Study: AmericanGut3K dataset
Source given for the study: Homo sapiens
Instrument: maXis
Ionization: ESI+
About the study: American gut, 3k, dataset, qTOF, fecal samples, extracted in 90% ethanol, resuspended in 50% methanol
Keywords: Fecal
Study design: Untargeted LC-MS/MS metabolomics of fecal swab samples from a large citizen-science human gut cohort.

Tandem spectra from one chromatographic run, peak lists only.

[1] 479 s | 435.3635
98.9834 100
116.9946 27
138.9835 9
179.0009 6
180.1827 6
190.9013 9
207.0254 9
230.0017 6
267.1826 11
350.0274 8
431.0498 7
433.3180 15
433.3769 11

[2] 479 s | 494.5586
146.9139 7
152.0537 10
162.9070 6
166.0862 5
209.9821 7
239.1515 6
244.9380 6
246.1524 5
282.9485 9
283.1844 5
283.2673 6
301.1312 7
449.3317 6
461.9721 12
494.5621 100

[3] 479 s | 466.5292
167.0548 100
234.9794 50
431.7264 75
448.4186 62
464.1757 75
464.3885 66

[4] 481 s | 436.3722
85.1001 6
98.9846 100
100.1247 7
100.9872 5
116.9944 5
198.0174 7
434.3151 8

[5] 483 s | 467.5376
85.1004 11
117.0907 15
151.1479 11
227.0389 11
227.1951 19
240.2675 13
283.1734 13
384.7404 12
412.9785 11
421.3565 11
423.3119 15
465.5194 15
467.5333 100

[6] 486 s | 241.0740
85.1016 100
140.1042 41
184.1211 72
221.8925 48
236.8813 35

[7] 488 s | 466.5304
99.0439 6
119.0544 6
225.0314 5
225.0552 7
257.0478 6
280.0434 8
309.1275 4
348.2207 6
412.2546 4
424.2194 7
464.5221 3
466.5357 100

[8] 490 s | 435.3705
98.9844 100
116.9935 18
214.0063 4
263.2361 4
267.1671 7
352.1892 4
417.2513 5
433.3081 5
435.3710 5

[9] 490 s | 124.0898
82.0653 6
124.0867 100

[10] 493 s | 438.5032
85.0992 5
98.9840 58
100.9910 6
125.0723 8
209.9844 7
225.9613 5
259.8871 5
378.1866 6
438.5020 100

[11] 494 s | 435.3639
98.9845 100
103.0369 5
116.9924 21
229.0033 7
267.1721 9
433.3030 11

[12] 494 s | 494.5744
83.0888 9
133.0851 11
149.1321 6
175.1463 5
189.0054 8
206.9396 7
214.8608 6
267.1692 4
293.0435 6
391.0523 4
422.8310 4
426.1745 4
451.2230 5
452.9183 5
492.5510 4
494.5685 100

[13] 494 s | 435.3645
85.0995 7
98.9836 100
116.9951 18
164.9876 6
195.8740 5
221.2328 4
229.0027 7
283.2700 4

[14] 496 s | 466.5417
163.9080 52
227.2070 52
243.2932 64
244.9613 73
282.9597 58
283.0352 100
305.1381 58
349.1844 58
411.8478 76
463.2986 97

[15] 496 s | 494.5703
119.0884 73
157.1251 80
161.0876 61
163.1448 66
215.1656 66
217.1698 59
219.8755 61
239.2040 100
242.2804 68
265.0326 76
296.3333 49
309.2281 59
409.3811 44
455.8393 71
491.4030 39

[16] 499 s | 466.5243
89.0585 69
117.0885 72
124.0398 58
277.2094 83
299.0610 50
300.3192 86
368.7012 58
448.3837 100
449.1129 53

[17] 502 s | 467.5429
147.1170 9
185.1927 9
242.2820 7
390.8221 11
405.1915 9
407.2386 10
447.3868 8
449.3948 10
467.5414 100

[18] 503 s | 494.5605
98.9862 5
99.0813 8
117.0949 6
124.0788 5
152.1036 4
175.1465 5
231.0200 5
256.0812 4
271.1560 4
433.2985 3
435.2779 3
435.3586 5
489.7645 3
492.5339 7
494.5669 100

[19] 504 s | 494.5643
87.0429 5
101.0600 4
135.1165 3
175.1360 4
221.7407 4
243.2933 4
269.2921 5
364.3478 6
381.1628 3
390.8070 4
403.3912 7
439.1852 4
465.2400 4
466.3998 5
467.3810 4
479.2606 5
492.5487 5
494.5687 100

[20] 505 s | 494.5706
133.0896 11
153.1615 8
177.1097 4
227.8921 5
279.1668 3
316.3093 3
403.7784 3
435.3546 3
452.7617 4
475.3882 6
492.5446 5
494.5644 100

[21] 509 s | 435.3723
98.9844 100
116.9969 10
157.1288 5
267.1710 4
298.0826 4

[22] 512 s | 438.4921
98.9845 100
100.9916 8
116.9947 15
140.0033 5
157.9754 4
160.1161 6
177.1614 6
191.1155 6
199.0070 7
393.3211 6
393.9594 11
421.3824 5
436.2837 6

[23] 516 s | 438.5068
98.9835 36
116.9916 5
135.1156 4
176.1556 7
268.1775 3
296.7903 3
302.2725 3
345.0610 5
352.1988 3
433.4208 4
434.4016 3
436.2644 4
438.5038 100

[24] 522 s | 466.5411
81.0724 5
98.0669 4
133.0884 8
182.9346 4
215.1757 4
223.0585 6
225.0457 5
226.0291 4
258.1340 4
283.1791 6
285.1808 5
391.2840 3
434.3315 5
464.3544 5
464.5275 6
466.5365 100

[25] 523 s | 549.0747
101.0954 12
108.0847 10
117.0916 100
131.0711 6
137.1048 17
138.1153 10
146.1131 27
168.0031 5
173.0965 7
175.1338 87
176.1376 17
177.1173 8
178.1396 6
185.0362 5
204.1559 7
215.1673 15
223.0688 7
233.1749 31
234.1793 11
246.1082 6
251.1952 8
281.3003 15
282.2816 7
293.2070 8
295.2744 5
335.6978 8
340.8005 8
353.0633 8
367.2788 5
368.2536 5
407.3148 6
456.1520 6
546.3339 5
546.3742 6
546.4862 8
546.8637 5

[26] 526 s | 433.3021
98.9847 100
116.9964 22
119.0906 4
433.2993 12

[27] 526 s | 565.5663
81.0332 5
98.9833 8
117.0879 12
157.1040 5
157.1222 5
175.1378 13
176.1297 4
186.1238 4
215.1421 8
242.2773 4
244.1736 9
273.1867 11
281.2937 16
282.2397 9
282.2813 54
283.2908 10
284.2924 4
285.2962 4
286.8591 8
299.3125 10
300.3244 6
308.2278 4
309.3266 13
310.3100 61
311.3124 9
326.3110 6
327.3376 19
328.3382 8
371.7457 4
380.2460 6
505.3308 6
516.8445 5
562.3366 7
563.3775 4
565.5701 100

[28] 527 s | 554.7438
81.0164 8
81.0312 57
89.0572 7
99.0798 9
108.0877 10
108.0990 10
117.0904 100
123.0421 7
166.1259 11
175.1324 49
185.1585 8
186.1220 25
187.1320 7
189.1613 8
197.1192 13
215.1485 15
233.1777 18
234.1978 7
244.1603 8
252.2311 7
291.7243 11
313.1971 15
331.1945 7
371.2442 11
387.2342 8
390.2599 8
427.2698 8
429.2875 8
465.3477 7
506.3591 9
545.3724 8
551.4708 9
551.5939 12
551.6296 13
552.5135 18
553.1528 10

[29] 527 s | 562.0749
81.0319 19
87.0437 20
90.9736 11
117.0906 32
139.0734 10
157.1143 11
159.1410 11
175.1364 11
186.1233 17
244.1715 26
245.1703 13
261.1680 11
267.8470 14
282.1650 17
282.2772 100
283.2882 27
299.3144 22
302.2127 11
309.3258 22
310.3112 92
311.3211 53
371.2392 12
401.1853 12
409.2530 10
429.2904 17
445.2754 11
495.3307 11
515.3228 13
521.9011 11
543.3865 12
559.3003 14
559.3792 66
560.3782 51
560.5385 10

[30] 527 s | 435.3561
98.9838 100
116.9943 16
197.0185 9
198.9911 6
267.1729 9
433.3008 5
435.3563 6

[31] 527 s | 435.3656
98.9842 100
116.9928 9
267.1678 10
433.2887 9

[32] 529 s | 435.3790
98.9835 100
116.9993 14
194.9920 4
267.1731 5

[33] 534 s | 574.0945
84.0446 7
86.1130 15
87.0452 6
99.0820 5
101.0920 6
117.0906 100
144.1001 7
175.1339 46
176.1426 7
186.1262 31
210.0040 8
215.1501 18
233.1751 9
244.1616 16
250.0104 6
257.9810 9
262.1791 7
273.1906 8
302.2090 6
325.0859 6
371.2107 6
447.2969 10
481.2986 5
482.5387 6
485.3100 7
528.3765 6
554.0184 6
568.0961 7
571.0545 13
571.2858 7
571.9744 5
572.0311 7

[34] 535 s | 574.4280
81.0325 17
108.0784 6
117.0926 100
133.1018 6
137.1047 6
157.1190 11
162.9112 7
175.1358 35
176.1307 12
186.1262 25
204.1592 22
215.1457 20
229.1470 6
233.1737 34
234.1928 8
244.1654 11
262.1944 6
273.1867 10
283.7189 8
291.1978 8
291.2208 8
312.2283 6
340.7447 8
349.2206 8
349.2482 12
367.2697 10
371.2375 9
389.2536 7
416.3117 7
473.6555 9
487.3558 7
544.8063 7
571.0676 6
571.4133 9
571.9340 7
572.0170 7

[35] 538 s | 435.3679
98.9844 100
116.9940 11

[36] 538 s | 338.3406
81.0691 10
82.0708 7
83.0871 8
95.0844 6
97.1033 7
109.0989 10
114.0892 7
121.0934 7
125.1378 8
153.1650 6
156.1385 14
172.9795 10
219.2186 7
237.2148 10
248.9444 9
257.2663 7
279.1115 6
281.1432 7
296.3376 9
304.2974 7
321.3052 8
338.3383 100

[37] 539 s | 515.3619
123.0803 10
169.0340 10
175.1362 5
190.9038 12
258.2656 9
285.2698 7
290.8144 7
385.2114 5
401.2916 5
445.3020 7
469.3162 8
470.7293 7
473.3329 5
512.3456 6
512.3760 6
512.5079 10
515.3558 100

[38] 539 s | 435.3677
98.9846 100
116.9941 10

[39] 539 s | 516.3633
85.1022 59
89.9069 43
118.0994 50
178.9517 33
209.0088 59
228.2322 31
229.1043 63
239.0983 37
242.2809 52
251.0420 44
279.7947 33
310.8340 35
348.9568 52
349.2651 43
367.7968 48
386.2232 31
388.7513 43
411.2790 39
417.2478 31
419.2411 50
445.6954 37
462.0447 100
469.3200 31
471.3318 31
475.2820 31
496.8358 35
509.3576 39
514.3978 31
514.5361 33
516.3663 70

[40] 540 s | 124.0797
123.0924 11
124.0380 2
124.0872 100
